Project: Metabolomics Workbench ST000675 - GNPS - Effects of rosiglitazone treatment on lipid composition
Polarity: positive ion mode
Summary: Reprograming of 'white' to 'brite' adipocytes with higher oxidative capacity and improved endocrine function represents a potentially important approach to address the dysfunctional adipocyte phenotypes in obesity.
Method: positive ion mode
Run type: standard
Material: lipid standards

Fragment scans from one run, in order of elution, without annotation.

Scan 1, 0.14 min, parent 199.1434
57.937 [3472];
98.972 [965];
98.977 [2268];
98.990 [579];
116.950 [3777];
138.967 [2402];
157.100 [1094];
157.974 [10000];
158.011 [610];
180.974 [3916];
199.146 [2054]

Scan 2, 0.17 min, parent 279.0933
54.988 [552];
98.973 [10000];
149.017 [3701];
156.961 [400];
158.991 [9155];
159.026 [4895];
173.043 [770];
201.038 [5806];
205.079 [381];
205.087 [457];
218.914 [629];
219.011 [2440];
219.048 [2913];
219.085 [1260]

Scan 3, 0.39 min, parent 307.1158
88.978 [654];
104.994 [1066];
164.926 [2893];
207.100 [499];
225.099 [520];
225.113 [260];
246.924 [2722];
307.113 [10000]

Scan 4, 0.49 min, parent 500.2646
69.036 [397];
88.117 [337];
93.073 [461];
105.071 [3064];
114.106 [383];
121.061 [746];
121.076 [526];
267.120 [847];
267.133 [1498];
387.181 [10000];
439.909 [1003];
440.097 [753];
500.257 [3477]

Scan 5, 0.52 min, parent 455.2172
69.047 [3530];
105.073 [369];
387.174 [1022];
455.218 [10000]

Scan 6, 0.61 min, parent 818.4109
119.086 [1310];
135.081 [403];
281.139 [619];
387.182 [3499];
404.210 [1940];
415.213 [10000];
432.240 [6143];
818.415 [4214]

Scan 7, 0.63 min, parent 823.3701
409.162 [2949];
437.195 [10000];
823.370 [3257]

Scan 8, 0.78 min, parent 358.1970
165.069 [426];
229.040 [395];
247.050 [372];
256.965 [2944];
274.980 [354];
297.995 [409];
340.007 [393];
341.095 [10000];
358.202 [1300]

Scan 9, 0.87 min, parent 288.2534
106.086 [1011];
227.204 [8880];
253.211 [3123];
288.250 [10000]

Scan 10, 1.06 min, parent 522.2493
105.072 [3533];
265.107 [1224];
265.120 [1224];
385.156 [1230];
505.227 [10000];
505.249 [1127];
522.253 [8735]

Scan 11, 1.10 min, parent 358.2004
152.062 [697];
165.063 [557];
229.040 [1074];
251.053 [417];
256.966 [3728];
313.142 [465];
341.092 [10000];
358.201 [1493]

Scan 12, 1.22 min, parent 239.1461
59.053 [344];
77.039 [1472];
84.082 [1231];
105.035 [1835];
163.074 [10000];
180.976 [4816];
197.087 [3141]

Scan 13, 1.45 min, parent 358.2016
152.063 [307];
165.073 [320];
167.086 [322];
229.042 [1093];
256.963 [2415];
265.059 [851];
313.147 [617];
341.092 [10000];
358.199 [1885]

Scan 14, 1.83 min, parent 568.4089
184.074 [1741];
492.346 [723];
510.357 [10000];
568.411 [1067]

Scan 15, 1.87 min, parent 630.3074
104.109 [117];
203.004 [369];
244.957 [270];
262.079 [838];
300.972 [100];
304.027 [150];
455.198 [123];
473.242 [125];
473.273 [188];
510.351 [455];
518.984 [524];
527.174 [198];
527.195 [1057];
527.216 [1915];
531.006 [133];
532.338 [3318];
548.297 [269];
548.320 [269];
570.253 [137];
570.291 [137];
630.306 [10000]

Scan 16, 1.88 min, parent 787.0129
473.268 [2477];
532.337 [10000];
533.357 [318];
787.009 [2422]

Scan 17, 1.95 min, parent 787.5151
104.109 [331];
473.265 [3145];
474.272 [764];
532.339 [10000];
533.343 [3838];
787.515 [3059]

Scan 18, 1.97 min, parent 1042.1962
473.264 [3392];
532.338 [10000];
533.343 [986];
1042.187 [2797]

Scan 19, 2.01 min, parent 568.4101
184.074 [1268];
492.346 [703];
510.357 [10000];
568.411 [1132]

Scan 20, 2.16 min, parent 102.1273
58.070 [740];
60.048 [10000];
60.086 [1137];
74.099 [539];
102.130 [8217]

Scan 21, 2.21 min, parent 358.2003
152.066 [443];
229.041 [393];
243.117 [312];
247.057 [1178];
256.966 [1937];
313.144 [354];
341.096 [10000]

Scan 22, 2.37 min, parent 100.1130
53.046 [442];
55.058 [7651];
58.067 [297];
58.075 [242];
59.053 [333];
59.063 [311];
83.088 [5977];
100.114 [10000]

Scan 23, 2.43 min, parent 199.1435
57.939 [1242];
74.942 [353];
98.965 [4160];
98.986 [406];
113.982 [2668];
116.947 [1544];
129.100 [464];
138.969 [1202];
157.973 [10000];
158.016 [2500];
180.979 [617];
181.008 [823]

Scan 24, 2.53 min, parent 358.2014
98.975 [355];
152.058 [526];
165.075 [414];
228.089 [452];
229.042 [662];
247.054 [344];
256.966 [1920];
313.142 [306];
341.095 [10000]

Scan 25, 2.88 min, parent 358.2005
152.063 [307];
229.042 [583];
256.964 [1852];
341.096 [10000];
358.202 [1072]

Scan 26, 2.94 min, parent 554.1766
73.049 [325];
207.031 [1311];
223.064 [2231];
266.999 [2111];
281.053 [2321];
297.082 [537];
341.017 [565];
355.070 [7021];
371.101 [10000];
519.143 [499];
537.152 [775];
554.178 [2715]

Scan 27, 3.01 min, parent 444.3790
59.062 [2710];
157.907 [153];
175.923 [484];
202.115 [173];
217.968 [359];
279.964 [1017];
299.179 [631];
323.963 [219];
361.161 [1849];
444.376 [10000]

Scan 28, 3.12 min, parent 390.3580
316.238 [250];
348.997 [1488];
373.181 [1086];
373.318 [815];
390.357 [10000]

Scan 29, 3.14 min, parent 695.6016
351.309 [10000];
580.537 [1776];
695.602 [3335]

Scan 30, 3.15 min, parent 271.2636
57.072 [1020];
127.084 [3803];
271.263 [10000]

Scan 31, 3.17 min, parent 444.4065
100.114 [1350];
309.209 [3244];
310.215 [10000];
328.230 [391];
383.250 [338];
384.242 [1608];
399.257 [1035];
444.402 [1319]

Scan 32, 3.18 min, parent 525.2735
212.998 [460];
213.006 [307];
391.212 [1425];
391.226 [415];
405.228 [332];
465.248 [10000];
525.267 [3025]

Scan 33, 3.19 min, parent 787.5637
309.210 [2815];
383.250 [1132];
401.260 [570];
443.267 [9111];
635.497 [1074];
653.498 [764];
727.538 [3489];
787.563 [10000]

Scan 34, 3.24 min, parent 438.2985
113.002 [1479];
169.027 [7427];
239.154 [443];
421.274 [10000];
438.300 [2915]

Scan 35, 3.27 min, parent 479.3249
59.067 [1057];
88.115 [10000];
89.119 [8760];
310.944 [7272];
479.325 [5268]

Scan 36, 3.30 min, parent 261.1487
98.975 [10000];
99.980 [2456];
139.998 [1189];
140.010 [396];
140.967 [1060];
141.003 [663];
141.040 [530];
157.018 [420];
159.038 [1268];
159.969 [424];
160.038 [1553];
200.950 [633];
201.026 [1266];
201.064 [950];
219.093 [496];
220.047 [994]

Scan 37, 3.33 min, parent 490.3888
87.049 [203];
100.114 [5718];
490.396 [10000]

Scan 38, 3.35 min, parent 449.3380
59.064 [3997];
449.340 [10000]

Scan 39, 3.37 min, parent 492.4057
60.083 [334];
101.107 [303];
102.129 [8486];
251.045 [4026];
307.111 [3887];
310.896 [608];
363.169 [7593];
369.009 [828];
383.014 [1180];
391.272 [682];
397.061 [687];
411.091 [2140];
419.239 [6567];
457.175 [1151];
475.179 [563];
475.297 [10000];
492.410 [3298]

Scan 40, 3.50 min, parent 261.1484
54.990 [828];
96.956 [330];
98.975 [10000];
99.981 [2904];
138.977 [658];
140.001 [1916];
140.964 [928];
140.995 [530];
141.007 [1724];
141.041 [928];
158.005 [562];
158.995 [1901];
159.008 [423];
159.031 [1550];
159.910 [424];
159.998 [847];
160.040 [1201];
180.982 [300];
201.025 [634];
201.061 [950];
220.050 [829];
244.114 [524]
